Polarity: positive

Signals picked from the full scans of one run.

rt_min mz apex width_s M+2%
14.84 452.413 1.2e1 6 -
14.84 642.582 9.1e0 5 -
14.84 524.423 7.1e0 3 -
14.85 554.565 1.8e1 7 -
14.85 448.244 1.6e1 4 -
14.85 593.575 1.1e1 5 -
14.87 314.275 4.8e1 11 -
14.87 593.586 1.3e1 5 -
14.87 687.118 1.3e1 3 -
14.87 464.431 9.1e0 3 -
14.87 113.963 2.4e1 4 -
14.87 542.194 1.8e1 4 -
14.87 286.901 1.6e1 6 -
14.88 113.015 4.5e1 31 -
14.88 313.915 1.9e1 8 -
14.88 125.974 1.0e1 4 -
14.89 485.278 3.0e1 5 -
14.89 256.918 1.5e1 4 -
14.89 494.816 1.4e1 5 -
14.90 158.969 2.0e1 4 -
14.90 114.013 1.6e1 4 -
14.90 582.599 1.6e1 10 -
14.90 650.634 1.0e1 4 -
14.90 112.088 9.1e0 8 -
14.90 137.959 7.5e0 4 -
14.90 102.508 7.1e0 4 -
14.90 289.887 6.1e0 3 -
14.91 604.573 1.8e1 3 -
14.91 300.968 1.1e1 6 -
14.91 640.573 9.1e0 3 -
14.91 660.637 9.1e0 3 -
14.91 246.883 8.1e0 2 -
14.92 576.545 1.6e1 4 -
14.92 492.461 1.5e1 6 -
14.92 484.485 1.2e1 9 -
14.92 618.413 7.1e0 5 -
14.93 510.502 2.4e1 11 -
14.93 291.612 2.0e1 5 -
14.93 508.263 1.9e1 4 -
14.93 538.190 1.7e1 4 -
14.93 606.594 1.7e1 5 -
14.93 302.983 4.3e1 4 -
14.93 467.271 3.3e1 9 -
14.93 554.553 1.5e1 3 -
14.94 539.202 3.8e1 6 -
14.94 485.287 3.7e1 4 -
14.94 546.496 1.5e1 4 -
14.94 636.635 1.4e1 6 -
14.95 241.883 4.7e1 7 -
14.95 284.912 4.5e1 27 -
14.95 467.280 4.1e1 9 -
14.95 245.881 3.5e1 9 -
14.95 543.198 3.3e1 13 -
14.95 113.968 2.3e1 4 -
14.95 518.468 1.4e1 4 -
14.95 183.966 1.2e1 5 -
14.95 656.593 7.1e0 8 -
14.96 524.512 2.4e1 4 -
14.96 661.632 1.2e1 6 -
14.96 664.663 1.1e1 4 -
14.96 113.514 9.1e0 3 -
14.96 163.990 7.1e0 4 -
14.97 622.605 1.8e1 14 -
14.97 380.334 1.3e1 9 -
14.97 443.329 1.2e1 4 -
14.97 102.130 8.1e0 5 -
14.98 138.980 2.7e1 11 -
14.98 715.195 1.3e1 5 -
14.98 662.645 1.0e1 6 -
14.98 124.963 8.9e0 3 -
14.98 534.498 2.3e1 14 -
14.98 560.507 1.7e1 4 -
14.98 532.485 1.6e1 6 -
14.98 505.260 1.5e1 3 -
14.98 538.199 1.3e1 3 -
14.98 109.518 7.8e0 9 -
14.99 632.604 1.5e1 13 -
14.99 554.438 7.1e0 5 -
15.00 606.577 2.8e1 6 -
15.00 100.958 2.4e1 4 -
15.00 156.990 2.4e1 4 -
15.00 520.482 2.2e1 6 -
15.00 286.906 2.0e1 6 -
15.00 565.539 1.4e1 4 -
15.01 630.611 1.9e1 2 -
15.01 682.166 1.7e1 6 -
15.01 498.493 1.5e1 10 -
15.01 646.607 1.2e1 5 -
15.01 523.491 1.1e1 4 -
15.02 284.906 3.3e1 4 -
15.02 494.802 2.3e1 5 -
15.02 539.534 1.1e1 4 -
15.02 605.601 9.2e0 4 -
15.03 142.989 3.8e1 6 -
15.03 485.283 3.0e1 4 -
15.03 524.519 2.5e1 5 -
15.03 128.953 1.2e1 4 -
15.04 100.013 5.0e1 8 -
15.04 337.167 3.3e1 3 -
15.04 542.206 2.4e1 8 -
15.04 101.069 5.2e1 4 -
15.04 620.601 2.5e1 5 -
15.04 582.585 1.7e1 5 -
15.04 339.163 1.3e1 5 -
15.04 542.554 1.3e1 3 -
15.05 453.789 3.6e1 6 -
15.05 302.975 2.5e1 4 -
15.05 622.632 2.2e1 3 -
15.05 660.624 1.9e1 4 -
15.05 526.531 1.7e1 5 -
15.05 102.126 1.7e1 4 -
15.05 618.591 1.6e1 8 -
15.05 354.332 1.4e1 4 -
15.05 672.626 1.0e1 7 -
15.06 314.278 4.9e1 10 -
15.07 510.501 2.5e1 4 -
15.07 504.458 1.4e1 5 -
15.07 609.605 1.4e1 4 -
15.07 538.200 1.3e1 4 -
15.07 169.987 9.0e0 5 -
15.08 537.514 1.8e1 7 -
15.08 588.534 1.7e1 8 -
15.08 247.881 8.1e0 4 -
15.09 245.884 4.3e1 7 -
15.09 138.979 4.2e1 26 -
15.09 494.811 2.6e1 4 -
15.09 163.989 1.7e1 4 -
15.09 546.493 1.5e1 7 -
15.09 524.502 2.6e1 5 -
15.09 466.433 1.5e1 3 -
15.09 363.316 6.1e0 6 -
15.10 578.556 2.4e1 4 -
15.10 482.449 2.1e1 4 -
15.10 102.131 1.2e1 6 -
15.10 451.815 1.0e1 4 -
15.11 564.541 3.3e1 6 -
15.11 536.507 3.2e1 4 -
15.11 576.535 2.4e1 16 -
15.11 520.469 2.1e1 4 -
15.11 103.957 1.9e1 12 -
15.11 125.972 1.8e1 10 -
15.11 735.469 1.6e1 4 -
15.11 110.517 1.5e1 10 -
15.11 188.981 1.3e1 4 -
15.11 380.341 1.2e1 9 -
15.11 201.975 1.1e1 8 -
15.11 456.456 9.1e0 4 -
15.12 539.201 4.3e1 11 -
15.12 284.907 3.8e1 6 -
15.12 156.991 2.5e1 4 -
15.12 163.994 2.2e1 9 -
15.12 556.577 7.5e0 2 -
15.13 606.590 2.6e1 6 -
15.13 520.488 2.4e1 12 -
15.13 560.515 1.8e1 6 -
15.13 256.908 1.5e1 5 -
15.13 658.621 1.4e1 7 -
15.13 519.471 8.1e0 6 -
15.15 453.780 4.3e1 13 -
15.15 142.992 4.3e1 4 -
15.15 241.883 3.9e1 4 -
15.15 114.015 2.6e1 16 -
15.15 604.563 2.2e1 4 -
15.15 167.988 1.9e1 10 -
15.15 154.968 1.5e1 5 -
15.15 554.425 1.2e1 5 -
15.15 357.266 1.0e1 5 -
15.15 552.539 3.4e1 7 -
15.15 672.648 1.2e1 5 -
15.15 656.602 9.1e0 4 -
15.16 313.903 2.6e1 7 -
15.16 286.903 2.1e1 5 -
15.16 498.513 2.0e1 3 -
15.16 111.277 1.2e1 6 -
15.17 636.631 2.5e1 16 -
15.17 650.655 1.9e1 4 -
15.17 109.520 1.3e1 7 -
15.18 541.194 3.2e1 4 -
15.18 564.554 2.6e1 5 -
15.18 100.958 2.5e1 11 -
15.18 543.197 1.6e1 5 -
15.18 128.954 1.1e1 4 -
15.19 494.465 2.6e1 3 -
15.19 302.976 1.8e1 5 -
15.19 532.479 1.5e1 6 -
15.19 443.324 9.0e0 3 -
15.20 552.551 3.5e1 3 -
15.20 582.584 2.3e1 5 -
15.20 644.606 1.9e1 5 -
15.20 542.543 1.3e1 6 -
15.20 285.910 1.1e1 9 -
15.20 241.887 3.6e1 3 -
15.20 548.513 2.7e1 4 -
15.20 124.962 1.4e1 4 -
15.20 113.518 1.4e1 19 -
15.20 639.166 1.3e1 4 -
15.21 245.882 4.4e1 7 -
15.21 534.492 3.0e1 7 -
15.21 617.409 3.0e1 4 -
15.21 385.291 1.2e1 7 -
